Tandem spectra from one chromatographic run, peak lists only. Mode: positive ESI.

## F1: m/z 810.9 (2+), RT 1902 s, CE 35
(736.5,1000)
(680.0,563)
(1164.5,195)
(788.0,189)
(665.8,110)
(793.2,109)
(1165.6,98)
(722.3,89)
(1221.5,75)
(737.4,67)
(723.1,65)
(666.5,63)
(1065.4,62)
(1222.4,53)
(1066.6,44)
(994.4,43)
(801.7,41)
(727.6,36)
(680.9,27)
(456.1,26)
(995.5,24)
(308.2,24)
(728.4,23)
(671.5,21)
(794.1,18)
(538.2,16)
(439.1,15)
(681.6,15)

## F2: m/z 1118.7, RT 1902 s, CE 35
(989.5,1000)
(811.4,871)
(956.3,182)
(971.3,176)
(845.4,106)
(841.7,91)
(960.4,88)
(1006.4,86)
(1100.3,75)
(938.1,73)
(760.7,73)
(1082.3,64)
(914.6,58)
(794.4,47)
(928.8,40)
(1053.8,38)
(863.6,38)
(927.5,36)
(1025.3,35)
(623.4,34)
(634.5,31)
(1058.5,27)
(886.6,26)
(813.4,26)
(856.7,25)
(765.6,25)
(1101.4,25)
(790.1,23)

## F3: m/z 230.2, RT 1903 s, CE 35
(212.3,1000)
(97.3,21)
(83.3,17)
(72.3,13)
(213.0,12)
(69.4,10)

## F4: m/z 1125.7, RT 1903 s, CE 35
(1067.6,1000)
(1066.5,409)
(1107.7,272)
(1106.8,94)
(996.6,61)
(1039.7,43)
(1097.6,37)
(995.8,34)
(1038.7,20)
(865.5,20)
(1063.6,17)
(864.4,17)
(1096.5,12)

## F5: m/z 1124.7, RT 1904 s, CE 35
(1066.6,1000)
(1065.8,370)
(1106.6,275)
(1105.7,68)
(995.6,67)
(1038.6,48)
(1096.6,36)
(864.5,27)
(994.8,24)
(1062.8,17)
(899.6,16)
(1067.6,12)
(949.7,11)
(1037.6,11)
(863.4,11)

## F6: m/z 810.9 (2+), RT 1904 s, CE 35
(736.4,1000)
(680.1,840)
(737.0,577)
(1164.5,254)
(722.6,249)
(666.0,214)
(787.9,204)
(1165.6,143)
(1065.5,104)
(788.7,101)
(1221.6,98)
(793.6,98)
(727.7,87)
(680.9,74)
(994.5,66)
(792.8,62)
(1222.6,55)
(801.4,41)
(1066.6,37)
(723.4,35)
(995.5,34)
(666.9,33)
(456.1,30)
(714.4,28)
(308.1,28)
(439.2,25)
(1166.7,24)
(555.1,23)

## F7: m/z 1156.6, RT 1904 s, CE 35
(994.4,1000)
(995.5,765)
(847.4,648)
(848.4,520)
(1009.3,98)
(1010.4,84)
(976.4,82)
(944.4,70)
(977.4,66)
(815.4,59)
(865.4,59)
(945.4,55)
(816.4,53)
(920.5,44)
(919.4,42)
(866.4,36)
(1082.5,35)
(798.5,35)
(1027.4,33)
(797.4,30)
(1081.5,30)
(863.4,25)
(830.4,19)
(744.3,18)
(1106.3,16)
(959.5,16)
(864.4,16)
(958.5,16)

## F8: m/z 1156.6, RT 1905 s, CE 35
(994.3,1000)
(847.4,681)
(976.3,104)
(1009.3,103)
(944.3,80)
(815.3,73)
(919.4,58)
(865.2,53)
(1027.4,38)
(797.4,31)
(1081.4,27)
(1106.3,21)
(958.4,21)
(863.2,20)
(829.5,16)
(901.4,10)
(926.2,10)

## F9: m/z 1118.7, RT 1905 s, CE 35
(989.4,1000)
(811.5,818)
(1100.4,239)
(1082.4,182)
(455.1,173)
(956.4,160)
(974.9,154)
(845.3,140)
(826.4,133)
(625.7,113)
(986.5,105)
(1101.7,85)
(759.2,75)
(902.5,69)
(920.2,66)
(663.4,62)
(631.5,61)
(860.3,60)
(632.3,59)
(1039.4,57)
(955.5,56)
(812.2,54)
(745.5,52)
(1019.7,50)
(892.5,47)
(764.9,46)
(792.3,41)
(1056.7,41)

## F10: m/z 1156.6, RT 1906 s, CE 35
(994.3,1000)
(847.4,758)
(1009.2,82)
(976.4,79)
(944.5,73)
(815.4,72)
(865.4,63)
(919.5,59)
(1081.5,40)
(1027.2,32)
(797.4,32)
(958.5,25)
(1106.4,24)
(829.4,15)
(863.3,14)
(744.4,13)
(1102.5,12)
(1036.2,11)
(926.3,10)

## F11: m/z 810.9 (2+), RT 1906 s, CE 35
(736.6,1000)
(680.0,408)
(788.0,168)
(1164.5,125)
(722.6,116)
(666.0,114)
(793.1,76)
(1165.5,74)
(1221.5,55)
(1065.5,52)
(727.7,40)
(994.4,38)
(680.9,33)
(1222.6,31)
(793.9,28)
(788.9,28)
(801.5,26)
(1066.4,24)
(1358.6,20)
(723.4,20)
(308.2,19)
(456.2,18)
(1166.6,18)
(780.2,18)
(439.1,17)
(995.5,17)
(538.2,17)
(666.9,14)

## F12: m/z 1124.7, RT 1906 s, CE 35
(1066.6,1000)
(1065.6,730)
(1106.6,246)
(1105.6,163)
(995.7,67)
(994.6,64)
(1038.7,45)
(1096.6,32)
(1095.6,29)
(863.6,26)
(864.6,23)
(1037.6,19)
(1062.7,19)
(899.6,16)
(898.6,14)
(1061.6,12)
(949.7,12)
(948.6,10)

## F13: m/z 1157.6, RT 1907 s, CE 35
(994.3,1000)
(995.4,712)
(847.4,629)
(848.5,452)
(1009.3,109)
(976.4,70)
(977.4,69)
(944.3,67)
(1010.4,65)
(865.3,63)
(945.4,60)
(815.3,60)
(919.4,56)
(920.4,54)
(866.4,52)
(816.5,38)
(1027.3,35)
(797.4,25)
(1081.3,24)
(798.4,24)
(863.3,24)
(1082.4,23)
(959.4,21)
(829.4,19)
(958.4,18)
(1107.3,16)
(1106.2,15)
(1028.2,15)

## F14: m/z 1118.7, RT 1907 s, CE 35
(989.5,1000)
(811.4,868)
(845.6,208)
(1100.5,176)
(810.8,156)
(956.4,127)
(807.1,112)
(1035.1,108)
(650.3,103)
(1090.2,96)
(1032.8,91)
(530.6,86)
(920.2,86)
(827.7,86)
(681.0,74)
(854.4,67)
(928.3,64)
(939.1,53)
(659.7,52)
(902.3,52)
(623.7,48)
(1037.4,44)
(461.4,38)
(648.0,38)
(733.1,38)
(998.3,38)
(809.3,35)
(1010.4,35)

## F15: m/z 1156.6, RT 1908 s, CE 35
(994.3,1000)
(847.3,751)
(1009.3,97)
(976.3,92)
(944.4,90)
(815.5,69)
(865.3,65)
(919.4,56)
(1081.3,37)
(797.4,36)
(1027.3,36)
(829.4,18)
(1106.3,17)
(926.4,16)
(958.4,16)
(744.4,16)
(1138.4,15)
(863.4,14)

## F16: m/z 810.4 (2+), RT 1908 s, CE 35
(736.5,1000)
(680.0,580)
(788.0,187)
(1164.6,185)
(722.6,169)
(665.8,97)
(1165.5,90)
(1065.5,68)
(737.4,65)
(1221.6,64)
(793.7,55)
(727.6,49)
(680.9,49)
(1066.5,47)
(1222.6,45)
(666.5,42)
(994.5,40)
(793.0,39)
(801.7,33)
(789.0,31)
(728.5,29)
(308.3,24)
(538.2,23)
(671.1,23)
(1166.6,22)
(682.3,18)
(1358.5,18)
(456.2,17)

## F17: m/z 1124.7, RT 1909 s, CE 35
(1066.6,1000)
(1106.6,269)
(1065.9,238)
(995.7,84)
(1038.6,60)
(1096.8,36)
(864.5,30)
(1062.5,25)
(994.7,18)
(1067.7,18)

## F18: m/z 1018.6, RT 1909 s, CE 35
(856.3,1000)
(838.5,688)
(857.5,602)
(972.3,521)
(902.4,432)
(1009.0,358)
(716.4,337)
(933.6,337)
(986.1,310)
(706.4,303)
(925.5,296)
(677.4,275)
(553.2,272)
(931.7,272)
(762.8,265)
(533.1,251)
(968.4,236)
(610.2,230)
(542.2,227)
(851.5,191)
(695.3,189)
(845.8,187)
(729.5,160)
(974.5,156)
(514.9,152)
(897.6,134)
(821.5,134)
(350.0,125)

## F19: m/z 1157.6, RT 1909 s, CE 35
(994.3,1000)
(995.4,835)
(847.4,663)
(848.5,599)
(1010.5,89)
(1009.4,88)
(815.4,82)
(976.4,72)
(977.4,66)
(945.3,61)
(944.3,57)
(865.4,56)
(919.3,56)
(920.4,50)
(1082.5,47)
(866.3,47)
(816.4,45)
(1081.5,39)
(959.5,26)
(797.5,24)
(1028.2,23)
(1106.2,21)
(1107.4,20)
(1027.3,20)
(958.4,20)
(829.5,20)
(863.2,20)
(744.4,19)

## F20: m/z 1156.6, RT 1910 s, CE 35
(994.4,1000)
(847.4,698)
(1009.4,107)
(976.3,94)
(944.3,82)
(815.5,76)
(865.3,68)
(919.5,45)
(1081.4,42)
(797.3,36)
(958.4,27)
(829.5,21)
(1106.3,19)
(744.4,16)
(863.3,16)
(1027.5,13)
(881.3,13)
(926.3,12)
(1026.9,12)
(1138.2,10)

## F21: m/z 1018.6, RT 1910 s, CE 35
(856.5,1000)
(640.2,573)
(1001.9,478)
(300.2,462)
(740.2,438)
(665.7,414)
(818.1,410)
(870.5,385)
(405.2,383)
(942.9,375)
(801.2,342)
(838.8,301)
(487.3,292)
(921.5,284)
(930.4,279)
(711.0,190)
(548.5,189)
(974.4,161)
(981.8,132)
(1000.6,97)
(695.5,88)

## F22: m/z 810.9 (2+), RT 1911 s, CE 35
(736.6,1000)
(680.0,550)
(1164.5,204)
(788.1,201)
(722.6,184)
(1165.6,117)
(665.8,88)
(737.4,83)
(1065.4,81)
(793.1,80)
(1221.5,73)
(727.6,64)
(666.4,59)
(1222.6,54)
(1066.5,53)
(680.9,38)
(793.9,34)
(994.4,33)
(801.6,25)
(456.3,22)
(308.2,22)
(671.0,22)
(439.2,18)
(995.2,15)
(780.4,14)
(763.8,13)
(538.2,13)
(364.1,13)

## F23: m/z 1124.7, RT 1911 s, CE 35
(1066.6,1000)
(1065.6,396)
(1106.7,243)
(995.5,71)
(1105.6,71)
(1038.6,42)
(1096.7,35)
(994.5,31)
(949.6,16)
(863.4,16)
(1067.6,16)
(1037.6,16)
(864.5,15)
(899.6,15)
(1095.7,13)
(1062.8,12)
(898.6,12)

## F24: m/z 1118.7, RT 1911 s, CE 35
(956.3,1000)
(1020.5,974)
(629.5,855)
(888.5,754)
(989.4,747)
(920.4,722)
(747.4,704)
(811.5,687)
(984.6,655)
(918.1,542)
(845.4,527)
(1082.7,492)
(678.2,456)
(794.7,454)
(953.6,433)
(487.2,406)
(1001.5,387)
(1037.5,380)
(672.2,369)
(1015.5,362)
(748.1,351)
(1056.5,305)
(946.1,296)
(1100.1,289)
(518.4,287)
(928.2,281)
(1072.8,280)
(987.2,271)

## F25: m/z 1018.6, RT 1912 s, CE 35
(960.5,1000)
(562.7,930)
(848.6,883)
(1000.3,836)
(623.3,805)
(914.5,703)
(600.4,655)
(972.3,561)
(857.5,534)
(649.2,484)
(943.4,409)
(920.6,373)
(436.0,367)
(594.2,366)
(596.3,355)
(828.0,331)
(925.3,319)
(856.4,278)
(906.7,201)
(508.4,173)
(932.5,148)
(613.3,148)
(740.2,122)
(726.3,121)
(788.5,110)
(696.2,108)
(919.3,108)

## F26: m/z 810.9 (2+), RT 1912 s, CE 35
(736.5,1000)
(680.0,534)
(722.6,164)
(1164.5,145)
(1165.6,104)
(665.8,91)
(787.8,90)
(788.4,86)
(737.5,86)
(1065.5,80)
(793.1,78)
(1221.5,64)
(666.4,57)
(727.6,56)
(680.8,56)
(794.1,46)
(801.7,43)
(1222.4,42)
(1066.4,37)
(671.2,34)
(994.5,33)
(308.3,26)
(728.4,22)
(764.2,22)
(456.3,18)
(538.4,17)
(723.5,17)
(1223.4,16)

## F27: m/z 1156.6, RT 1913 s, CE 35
(994.3,1000)
(847.4,798)
(1009.3,129)
(944.5,85)
(976.4,79)
(919.5,60)
(815.4,55)
(865.2,44)
(1081.5,35)
(797.4,26)
(958.5,24)
(1027.3,20)
(829.4,17)
(863.3,16)
(744.4,15)
(1106.3,14)
(975.8,12)

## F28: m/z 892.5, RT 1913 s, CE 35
(730.4,1000)
(802.5,770)
(712.4,504)
(870.1,478)
(543.5,468)
(399.0,437)
(845.5,431)
(866.8,408)
(875.1,375)
(810.2,292)
(874.3,274)
(803.5,274)
(817.1,269)
(519.1,267)
(729.8,246)
(263.8,225)
(520.4,216)
(667.1,208)
(595.6,206)
(347.3,202)
(761.1,190)
(872.6,190)
(611.9,185)
(860.3,183)
(755.4,179)
(459.5,174)
(625.9,170)
(807.6,169)

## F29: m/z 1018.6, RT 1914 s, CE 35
(533.2,1000)
(726.1,878)
(857.6,833)
(1000.5,713)
(972.6,708)
(970.6,583)
(932.7,560)
(856.2,470)
(690.3,456)
(909.6,422)
(838.6,364)
(695.3,342)
(930.7,322)
(828.4,311)
(458.5,289)
(900.0,270)
(534.5,246)
(883.7,240)
(727.4,193)
(689.5,177)
(551.1,79)

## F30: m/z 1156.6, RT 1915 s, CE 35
(994.3,1000)
(847.5,749)
(1009.3,121)
(944.4,84)
(976.4,65)
(919.5,62)
(815.4,51)
(797.5,33)
(1081.5,33)
(865.3,31)
(958.4,21)
(829.5,21)
(1106.3,16)
(1027.2,16)
(744.4,12)
(863.3,12)
(901.3,11)

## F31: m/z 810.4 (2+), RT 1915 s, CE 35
(736.6,1000)
(680.0,540)
(1164.6,182)
(788.1,167)
(666.1,154)
(722.6,127)
(1165.6,119)
(737.4,96)
(1065.4,75)
(793.6,69)
(1221.6,57)
(680.8,52)
(994.4,48)
(1066.5,45)
(1222.6,44)
(788.9,33)
(792.8,32)
(439.2,27)
(728.0,23)
(801.9,22)
(456.2,22)
(626.3,21)
(667.0,21)
(538.2,20)
(727.3,20)
(421.2,19)
(308.3,19)
(1164.0,18)

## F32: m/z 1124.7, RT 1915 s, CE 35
(1066.6,1000)
(1065.6,381)
(1106.6,280)
(995.7,80)
(1105.7,76)
(1096.7,42)
(1038.6,39)
(864.6,28)
(994.6,25)
(1095.6,18)
(1062.6,17)
(899.6,16)
(1037.6,13)
(863.5,11)
(949.7,10)
(1067.6,10)

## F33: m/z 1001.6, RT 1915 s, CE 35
(983.4,1000)
(829.4,378)
(969.9,300)
(984.8,298)
(922.9,273)
(858.6,245)
(874.8,189)
(839.4,180)
(497.6,162)
(955.4,146)
(821.6,140)
(645.2,136)
(932.5,136)
(632.3,114)
(405.1,113)
(787.4,112)
(625.3,111)
(907.8,106)
(653.5,103)
(906.8,103)
(954.2,100)
(539.3,98)
(985.6,95)
(923.7,94)
(513.4,92)
(936.4,88)
(854.0,84)
(873.3,82)

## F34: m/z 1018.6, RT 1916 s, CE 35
(856.3,1000)
(1001.5,618)
(695.2,445)
(726.9,365)
(733.4,306)
(1000.7,280)
(350.1,252)
(800.6,215)
(808.4,199)
(786.3,190)
(838.0,156)
(857.5,153)
(827.3,141)
(762.4,132)
(753.2,119)
(727.5,93)
(943.6,71)

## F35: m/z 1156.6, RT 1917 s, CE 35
(994.3,1000)
(847.4,781)
(1009.3,105)
(944.4,98)
(976.4,95)
(815.4,72)
(1081.4,49)
(919.4,45)
(865.2,42)
(829.4,32)
(797.5,23)
(958.4,22)
(863.3,21)
(1106.2,18)
(1027.4,16)
(744.3,13)
(712.3,11)

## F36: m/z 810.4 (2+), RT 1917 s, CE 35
(736.5,1000)
(680.0,497)
(788.0,197)
(666.1,173)
(1164.5,171)
(737.4,136)
(722.6,119)
(1165.5,89)
(793.6,87)
(1065.4,80)
(1221.6,76)
(801.5,63)
(1222.6,61)
(681.0,48)
(994.4,43)
(792.9,42)
(1066.5,41)
(727.7,39)
(788.8,28)
(308.1,27)
(728.4,26)
(995.5,26)
(538.0,22)
(439.1,20)
(1136.7,17)
(626.4,17)
(723.3,16)
(611.2,16)

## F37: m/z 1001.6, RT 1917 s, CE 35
(983.3,1000)
(839.3,607)
(821.4,351)
(984.7,349)
(829.5,348)
(858.5,275)
(985.4,269)
(932.3,253)
(857.4,194)
(940.3,180)
(954.2,174)
(643.3,166)
(641.2,139)
(966.6,138)
(941.1,131)
(925.6,123)
(933.7,121)
(513.4,120)
(871.4,116)
(888.9,113)
(695.4,104)
(407.1,103)
(981.1,96)
(828.5,95)
(969.5,95)
(965.5,94)
(506.2,93)
(977.6,91)

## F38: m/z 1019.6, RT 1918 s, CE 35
(695.4,1000)
(1001.5,576)
(727.3,387)
(857.5,369)
(709.2,155)
(650.6,95)
(795.2,88)
(639.3,76)
(518.6,76)
(533.4,70)
(858.4,67)
(856.4,64)
(838.9,63)
(600.6,59)
(788.0,57)
(949.5,53)
(987.5,50)
(793.6,45)
(312.2,44)
(609.3,41)
(938.1,41)
(847.2,40)
(621.3,38)
(566.1,37)
(420.9,35)
(405.1,34)
(819.2,32)
(927.2,32)

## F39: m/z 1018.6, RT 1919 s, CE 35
(856.0,1000)
(862.3,932)
(856.7,744)
(895.4,609)
(709.4,517)
(681.1,446)
(565.2,430)
(838.4,351)
(706.4,293)
(600.2,280)
(693.4,273)
(989.1,229)
(536.0,220)
(476.3,217)
(886.5,211)
(787.3,208)
(957.6,206)
(534.5,181)
(695.2,133)
(972.5,116)
(831.5,90)
(857.4,81)

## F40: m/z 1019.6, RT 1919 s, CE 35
(1001.4,1000)
(695.5,731)
(679.5,351)
(857.4,279)
(839.4,199)
(606.9,198)
(815.3,129)
(890.2,127)
(620.9,124)
(913.5,113)
(709.4,99)
(856.4,97)
(331.6,81)
(585.2,79)
(520.5,78)
(533.5,74)
(933.2,74)
(988.0,73)
(944.9,72)
(495.2,61)
(965.6,55)
(349.6,55)
(905.9,54)
(383.2,53)
(777.6,53)
(711.5,52)
(741.0,51)
(661.3,51)

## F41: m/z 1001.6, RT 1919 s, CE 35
(983.2,1000)
(839.5,794)
(838.7,734)
(821.5,711)
(923.0,555)
(893.0,438)
(761.2,390)
(828.9,353)
(985.2,264)
(880.4,238)
(777.4,234)
(858.4,231)
(711.3,213)
(974.6,205)
(907.0,197)
(508.1,196)
(805.4,193)
(629.4,192)
(846.4,182)
(717.2,175)
(927.8,173)
(868.8,169)
(702.3,163)
(751.7,146)
(594.5,141)
(405.1,137)
(857.4,133)
(658.3,131)

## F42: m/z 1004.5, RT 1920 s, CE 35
(842.6,1000)
(932.0,962)
(985.5,857)
(944.4,585)
(841.7,512)
(843.6,507)
(941.4,478)
(983.9,465)
(601.8,429)
(987.8,367)
(988.7,357)
(753.0,354)
(972.1,330)
(900.0,277)
(957.7,260)
(351.3,249)
(930.2,248)
(677.6,242)
(978.6,225)
(579.2,221)
(894.4,221)
(925.6,213)
(823.3,208)
(968.5,206)
(806.0,203)
(786.4,201)
(861.5,184)
(875.1,180)

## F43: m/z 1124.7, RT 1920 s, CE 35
(1066.6,1000)
(1065.6,482)
(1106.6,236)
(1105.6,114)
(995.6,72)
(1096.6,42)
(994.6,39)
(1038.7,28)
(864.6,24)
(1037.8,21)
(863.4,19)
(1067.6,17)
(899.6,17)
(1095.6,17)
(1062.7,13)
(949.6,13)

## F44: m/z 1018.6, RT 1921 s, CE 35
(1000.5,1000)
(781.7,775)
(388.0,508)
(856.4,486)
(697.0,472)
(694.2,398)
(711.1,379)
(999.8,342)
(673.2,298)
(986.2,294)
(924.9,254)
(838.4,226)
(695.2,189)
(902.5,179)
(932.6,175)
(584.0,171)
(645.0,164)
(942.6,163)
(726.6,119)
(960.3,117)

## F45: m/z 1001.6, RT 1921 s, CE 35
(983.4,1000)
(839.3,996)
(923.4,994)
(723.0,882)
(928.1,791)
(821.4,657)
(858.5,649)
(915.4,588)
(548.2,476)
(907.1,388)
(980.8,381)
(828.5,324)
(944.5,309)
(577.1,308)
(973.3,307)
(789.7,306)
(984.7,299)
(941.5,296)
(793.0,281)
(836.0,271)
(838.1,256)
(829.3,253)
(825.1,249)
(803.6,219)
(568.1,208)
(933.4,203)
(729.1,197)
(635.3,197)

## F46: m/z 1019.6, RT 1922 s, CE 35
(1001.4,1000)
(857.6,474)
(695.0,449)
(839.1,372)
(587.6,183)
(944.5,180)
(961.5,154)
(933.4,143)
(565.2,121)
(519.4,116)
(533.2,100)
(505.4,76)
(1002.2,75)
(955.1,70)
(887.5,69)
(711.4,67)
(858.8,61)
(667.1,57)
(747.3,50)
(950.1,46)
(709.4,42)
(891.5,42)
(983.5,39)
(941.7,39)
(763.5,35)
(348.2,35)
(680.2,33)
(664.9,31)

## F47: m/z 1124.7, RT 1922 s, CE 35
(1066.6,1000)
(1065.6,487)
(1106.6,243)
(1105.7,109)
(995.6,66)
(1096.7,43)
(1038.7,39)
(994.6,39)
(1095.6,25)
(864.4,19)
(863.4,16)
(1037.6,16)
(1062.8,14)
(899.6,14)
(949.7,12)
(898.5,11)

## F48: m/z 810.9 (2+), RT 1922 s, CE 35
(736.5,1000)
(680.0,471)
(788.1,211)
(1164.5,158)
(722.6,133)
(665.7,101)
(1165.5,98)
(737.4,86)
(1221.5,74)
(666.4,74)
(1065.3,52)
(1222.5,51)
(727.6,50)
(994.5,46)
(680.9,42)
(1066.3,40)
(793.6,38)
(801.7,25)
(308.2,25)
(792.8,25)
(421.2,24)
(728.4,20)
(1166.6,20)
(456.2,20)
(671.2,18)
(995.5,17)
(789.0,14)
(439.0,13)

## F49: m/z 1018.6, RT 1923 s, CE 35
(1000.3,1000)
(856.4,692)
(958.3,491)
(727.7,468)
(884.4,399)
(293.3,353)
(943.7,282)
(841.6,274)
(972.6,270)
(637.0,251)
(813.2,228)
(860.1,209)
(864.2,174)
(549.5,142)
(743.9,112)
(954.1,104)
(909.5,90)
(889.9,80)

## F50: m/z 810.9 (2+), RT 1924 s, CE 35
(736.3,1000)
(736.9,790)
(679.8,500)
(680.5,388)
(1164.5,264)
(788.0,233)
(665.9,189)
(1165.6,177)
(793.2,164)
(1065.4,143)
(723.1,143)
(1221.5,136)
(722.3,115)
(1222.5,92)
(994.5,83)
(801.7,71)
(727.8,66)
(666.5,55)
(1066.5,54)
(794.0,37)
(308.2,36)
(538.1,36)
(780.3,35)
(456.2,35)
(995.4,24)
(555.1,23)
(626.3,22)
(788.9,22)

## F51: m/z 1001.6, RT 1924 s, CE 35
(983.4,1000)
(858.2,637)
(932.0,430)
(955.3,403)
(873.6,367)
(751.3,344)
(821.2,328)
(803.5,321)
(822.6,310)
(829.4,287)
(932.9,283)
(923.6,274)
(985.0,268)
(821.9,262)
(768.3,214)
(839.2,212)
(782.8,210)
(550.5,203)
(658.6,193)
(973.3,187)
(811.4,185)
(761.6,184)
(701.7,180)
(888.8,176)
(986.0,167)
(969.5,151)
(647.6,141)
(592.1,139)

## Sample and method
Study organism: Arabidopsis thaliana
Instrument: LTQ-FT (Thermo Fisher Scientific)
Sample: tissue: leaf; organism: Arabidopsis thaliana; genotype: wild-type
Dataset: Arabidopsis thaliana leaf metabolite analysis for a software test
Accession: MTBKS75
